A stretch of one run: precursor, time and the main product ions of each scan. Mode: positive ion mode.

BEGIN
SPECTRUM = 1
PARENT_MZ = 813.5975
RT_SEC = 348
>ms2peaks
81.037	2
99.052	28
100.054	3
101.067	3
115.048	29
117.065	14
157.100	100
158.103	15
159.112	3
175.114	6
215.148	9
233.158	3
309.214	2
519.255	2
781.510	6
782.017	2
810.517	6
811.017	8
811.525	5
812.015	2
END

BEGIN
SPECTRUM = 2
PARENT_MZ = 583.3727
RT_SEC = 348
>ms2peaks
117.026	1
131.046	2
228.966	1
429.239	1
519.258	6
542.321	1
546.355	4
546.861	2
547.351	1
554.369	55
554.870	25
555.373	7
555.877	2
558.014	2
581.378	3
583.372	100
END

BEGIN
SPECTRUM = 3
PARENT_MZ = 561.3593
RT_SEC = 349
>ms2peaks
115.047	2
117.064	1
131.045	2
157.102	2
175.110	1
496.324	1
519.261	3
520.808	1
524.341	20
524.841	9
525.347	43
525.850	25
526.352	7
526.848	1
558.013	3
558.348	2
558.644	1
558.684	2
559.008	1
559.362	12
559.517	1
561.359	100
END

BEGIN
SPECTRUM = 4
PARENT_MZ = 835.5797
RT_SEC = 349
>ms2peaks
835.580	100
END

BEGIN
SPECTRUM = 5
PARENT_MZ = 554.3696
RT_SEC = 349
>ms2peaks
552.674	1
554.370	100
END

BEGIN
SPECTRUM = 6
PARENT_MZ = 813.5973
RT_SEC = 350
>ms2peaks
81.039	4
99.051	29
101.068	3
115.048	24
117.064	13
157.100	100
158.103	11
159.108	3
173.095	2
175.112	7
215.147	7
233.160	3
781.511	4
782.017	6
782.518	2
809.562	4
810.563	10
811.030	5
811.540	3
END

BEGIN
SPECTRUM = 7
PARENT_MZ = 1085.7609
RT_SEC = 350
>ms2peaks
1083.717	1
1085.761	100
END

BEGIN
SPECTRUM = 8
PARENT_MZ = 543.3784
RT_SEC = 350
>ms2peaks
115.047	11
117.064	100
157.100	20
175.112	62
233.160	36
255.141	20
313.188	41
331.199	30
371.231	25
389.242	65
390.246	15
429.276	34
447.289	51
448.294	18
487.318	17
503.316	17
505.331	27
506.337	13
540.353	11
END

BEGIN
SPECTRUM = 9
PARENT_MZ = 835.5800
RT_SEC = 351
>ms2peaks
833.562	1
835.580	100
END

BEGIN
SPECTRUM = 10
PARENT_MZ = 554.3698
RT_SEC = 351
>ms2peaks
553.349	2
553.853	1
554.370	100
END

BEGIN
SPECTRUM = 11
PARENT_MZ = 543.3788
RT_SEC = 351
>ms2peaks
99.051	19
117.064	100
118.068	11
175.112	61
233.158	22
255.142	18
313.188	43
314.192	13
331.199	42
371.230	24
389.243	68
390.245	24
429.278	23
447.288	76
448.291	12
487.319	16
502.327	30
502.833	12
503.323	14
505.331	55
506.330	24
525.329	25
END

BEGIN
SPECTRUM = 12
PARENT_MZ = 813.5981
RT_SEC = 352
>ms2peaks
99.051	32
101.068	6
115.048	24
117.064	14
157.100	100
158.104	13
159.110	3
175.112	8
215.147	8
233.159	3
729.468	6
747.950	3
769.458	3
773.496	3
774.005	3
782.524	3
783.962	4
809.570	7
810.008	3
810.542	36
811.033	24
811.541	14
END

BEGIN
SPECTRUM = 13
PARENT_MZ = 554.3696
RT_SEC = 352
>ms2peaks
553.358	2
553.862	1
554.369	100
END

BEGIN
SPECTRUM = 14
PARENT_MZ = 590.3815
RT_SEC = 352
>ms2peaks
131.046	2
554.369	80
554.871	45
555.373	16
555.873	3
590.380	100
END

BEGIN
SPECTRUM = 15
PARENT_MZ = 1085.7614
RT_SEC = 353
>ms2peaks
1083.743	3
1085.761	100
END

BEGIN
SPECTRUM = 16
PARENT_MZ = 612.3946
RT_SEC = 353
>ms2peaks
117.028	1
117.065	1
554.368	2
554.872	1
568.369	1
575.379	1
576.383	1
576.885	1
583.391	4
583.893	2
584.400	1
610.396	1
612.395	100
END

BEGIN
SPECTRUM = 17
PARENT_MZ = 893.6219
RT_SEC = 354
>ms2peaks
890.572	1
893.621	100
END

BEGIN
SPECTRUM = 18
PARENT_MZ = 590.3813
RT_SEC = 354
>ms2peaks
117.063	1
131.045	2
175.111	1
553.361	5
553.860	2
554.369	54
554.870	33
555.373	12
555.875	3
587.034	2
587.363	2
588.381	5
590.380	100
END

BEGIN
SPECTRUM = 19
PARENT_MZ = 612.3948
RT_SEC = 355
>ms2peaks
117.027	1
282.265	1
554.369	1
554.872	1
575.377	1
576.381	1
583.388	9
583.893	6
584.396	1
584.892	1
587.034	1
592.384	1
610.395	1
612.394	100
END

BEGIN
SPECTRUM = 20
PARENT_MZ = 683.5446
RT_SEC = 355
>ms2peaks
350.248	4
353.257	100
354.260	24
355.263	3
681.411	4
END

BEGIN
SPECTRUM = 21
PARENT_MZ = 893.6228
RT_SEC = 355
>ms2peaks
893.622	100
END

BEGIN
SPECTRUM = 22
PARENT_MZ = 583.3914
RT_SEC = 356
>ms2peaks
554.367	1
583.391	100
END

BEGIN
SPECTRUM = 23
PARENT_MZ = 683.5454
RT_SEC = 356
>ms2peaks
350.249	6
350.751	2
353.257	100
354.261	23
355.264	3
649.431	2
681.409	9
681.908	6
END

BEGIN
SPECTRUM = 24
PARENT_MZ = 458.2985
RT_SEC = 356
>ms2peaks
437.274	1
437.776	1
458.298	100
END

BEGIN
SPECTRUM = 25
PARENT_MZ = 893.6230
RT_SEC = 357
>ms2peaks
893.623	100
END

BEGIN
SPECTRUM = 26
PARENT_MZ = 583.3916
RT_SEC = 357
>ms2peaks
582.367	3
582.867	1
583.391	100
END

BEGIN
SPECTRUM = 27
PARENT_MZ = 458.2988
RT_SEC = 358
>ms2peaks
437.275	2
437.774	1
458.298	100
END

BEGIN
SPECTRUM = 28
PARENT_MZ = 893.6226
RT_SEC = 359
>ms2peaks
893.622	100
END

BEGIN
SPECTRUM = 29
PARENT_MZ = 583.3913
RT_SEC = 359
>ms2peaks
582.373	2
582.875	1
583.391	100
END

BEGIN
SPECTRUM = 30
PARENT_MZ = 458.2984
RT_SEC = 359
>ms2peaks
437.274	1
437.775	1
458.298	100
END

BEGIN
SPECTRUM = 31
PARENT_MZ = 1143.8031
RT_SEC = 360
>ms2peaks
117.065	1
1141.788	1
1143.803	100
END

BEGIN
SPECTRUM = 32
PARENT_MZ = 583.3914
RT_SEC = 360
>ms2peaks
582.379	2
582.882	1
583.391	100
END

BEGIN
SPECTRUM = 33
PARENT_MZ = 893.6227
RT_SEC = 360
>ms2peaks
891.607	1
893.622	100
END

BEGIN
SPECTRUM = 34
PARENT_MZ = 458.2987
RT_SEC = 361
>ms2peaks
437.273	1
437.776	1
458.298	100
END

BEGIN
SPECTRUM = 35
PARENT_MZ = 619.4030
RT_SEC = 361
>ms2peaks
455.984	2
477.984	6
540.003	16
558.015	4
583.392	95
583.894	57
584.395	20
584.895	4
617.407	3
619.402	100
END

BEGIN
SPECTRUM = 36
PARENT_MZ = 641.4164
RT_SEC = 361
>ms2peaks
117.027	2
583.395	1
583.894	1
597.388	1
605.404	1
605.907	1
612.414	3
612.914	2
613.415	1
638.042	1
638.385	1
639.422	1
639.915	1
641.415	100
END

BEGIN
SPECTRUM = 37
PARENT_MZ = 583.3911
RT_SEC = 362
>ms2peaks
553.361	1
583.391	100
END

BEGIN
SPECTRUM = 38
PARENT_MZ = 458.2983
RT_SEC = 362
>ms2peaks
104.963	1
128.930	1
437.273	1
437.777	1
458.298	100
END

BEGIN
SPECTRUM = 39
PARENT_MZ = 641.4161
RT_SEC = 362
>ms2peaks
117.027	1
117.065	1
575.370	1
583.392	2
583.892	1
597.394	1
604.396	1
604.907	1
605.401	1
612.413	10
612.914	5
613.414	2
620.727	1
621.057	1
638.057	1
639.417	1
641.416	100
END

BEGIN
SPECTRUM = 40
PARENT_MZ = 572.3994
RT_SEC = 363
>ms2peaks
81.000	21
117.065	91
175.113	47
214.949	19
233.161	21
255.142	20
313.186	46
331.199	56
389.244	84
390.253	19
447.288	77
448.293	26
487.318	55
505.329	34
509.337	18
531.346	100
531.848	70
532.351	38
545.363	18
554.350	19
563.377	28
569.376	41
END

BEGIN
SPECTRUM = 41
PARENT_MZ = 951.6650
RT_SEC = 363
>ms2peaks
951.664	100
END

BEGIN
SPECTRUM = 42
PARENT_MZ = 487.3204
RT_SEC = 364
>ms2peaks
466.296	2
466.797	1
487.320	100
END

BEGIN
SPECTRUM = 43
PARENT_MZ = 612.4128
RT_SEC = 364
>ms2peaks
117.064	1
582.385	1
583.390	2
583.894	1
612.412	100
END

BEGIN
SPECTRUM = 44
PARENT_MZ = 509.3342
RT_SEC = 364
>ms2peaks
488.310	1
488.806	1
509.334	100
END

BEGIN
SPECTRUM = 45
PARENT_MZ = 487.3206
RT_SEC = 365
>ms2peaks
466.295	1
466.799	1
487.320	100
END

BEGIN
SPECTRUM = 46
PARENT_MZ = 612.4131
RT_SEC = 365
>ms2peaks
611.391	2
611.893	1
612.413	100
END

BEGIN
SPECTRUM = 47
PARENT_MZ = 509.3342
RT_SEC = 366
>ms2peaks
488.309	2
488.813	1
498.322	1
509.333	100
END

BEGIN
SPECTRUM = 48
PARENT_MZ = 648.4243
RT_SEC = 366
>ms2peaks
612.413	100
612.914	66
613.416	24
613.918	6
645.412	4
645.746	4
646.079	3
646.372	2
646.420	2
646.708	3
648.423	92
END

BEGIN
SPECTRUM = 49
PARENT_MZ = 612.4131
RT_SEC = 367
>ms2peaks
611.394	1
611.897	1
612.413	100
END

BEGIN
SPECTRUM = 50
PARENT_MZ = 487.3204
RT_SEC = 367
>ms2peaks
466.297	1
466.799	1
487.320	100
END

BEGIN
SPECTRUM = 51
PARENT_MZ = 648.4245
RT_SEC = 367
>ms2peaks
612.413	100
612.914	63
613.416	22
613.918	6
645.411	4
645.747	2
646.421	2
646.712	3
648.424	86
END

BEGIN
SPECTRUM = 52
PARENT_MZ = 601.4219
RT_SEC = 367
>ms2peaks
99.052	14
117.064	100
157.100	15
175.112	61
186.103	13
233.158	21
255.143	19
313.189	26
331.200	20
371.234	23
389.245	43
429.276	24
447.288	36
487.320	55
487.822	29
505.331	22
519.258	15
560.368	25
560.870	21
563.376	21
568.368	20
599.032	15
END

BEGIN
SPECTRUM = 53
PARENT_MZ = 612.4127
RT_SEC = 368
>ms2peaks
611.402	2
611.904	1
612.413	100
END

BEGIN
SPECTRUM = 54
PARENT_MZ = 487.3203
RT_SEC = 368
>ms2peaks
466.298	1
466.799	1
487.320	100
END

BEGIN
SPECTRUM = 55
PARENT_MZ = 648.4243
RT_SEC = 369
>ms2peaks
612.412	100
612.914	62
613.417	24
613.916	6
645.412	2
645.748	2
646.424	5
646.710	2
648.424	93
END

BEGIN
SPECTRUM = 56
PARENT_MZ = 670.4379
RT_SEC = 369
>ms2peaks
117.028	1
117.064	1
487.321	1
519.260	1
604.396	1
604.898	1
612.414	2
612.911	1
626.406	1
626.914	1
634.424	2
634.925	1
641.435	3
641.936	2
642.440	1
645.409	1
645.750	1
666.731	1
667.070	1
667.398	1
668.438	1
670.437	100
END

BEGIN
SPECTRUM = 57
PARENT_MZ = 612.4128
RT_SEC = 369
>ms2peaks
582.385	1
610.719	1
612.413	100
END

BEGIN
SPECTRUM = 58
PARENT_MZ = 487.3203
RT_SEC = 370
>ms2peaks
466.296	2
466.798	1
487.320	100
END

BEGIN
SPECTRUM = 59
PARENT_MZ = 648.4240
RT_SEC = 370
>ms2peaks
611.405	5
611.910	3
612.412	100
612.914	64
613.415	23
613.915	5
645.410	2
646.427	8
646.709	2
648.424	90
END

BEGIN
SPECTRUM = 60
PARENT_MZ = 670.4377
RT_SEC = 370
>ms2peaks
117.027	2
487.321	1
519.260	1
604.390	1
612.411	2
612.915	1
626.410	1
633.417	1
633.923	1
634.426	1
634.926	1
640.408	1
641.434	14
641.935	8
642.434	2
642.947	1
645.421	1
645.753	1
667.059	1
667.393	1
668.438	2
670.437	100
END

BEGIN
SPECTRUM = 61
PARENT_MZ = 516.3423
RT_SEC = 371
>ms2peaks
157.100	1
487.323	1
495.318	1
495.821	1
516.342	100
END

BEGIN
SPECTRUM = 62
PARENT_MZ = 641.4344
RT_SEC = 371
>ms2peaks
117.064	1
611.405	1
611.905	1
612.413	5
612.914	3
613.418	1
641.434	100
END

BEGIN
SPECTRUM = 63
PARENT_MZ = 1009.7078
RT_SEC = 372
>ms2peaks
1009.707	100
END

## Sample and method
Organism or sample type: Paenibacillus
Mass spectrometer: impact HD
Preparation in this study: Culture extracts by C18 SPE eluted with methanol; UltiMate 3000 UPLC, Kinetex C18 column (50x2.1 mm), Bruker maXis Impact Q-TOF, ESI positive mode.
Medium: Nutrient Broth
Material: bacterial culture extract
Time: 48 h
Title: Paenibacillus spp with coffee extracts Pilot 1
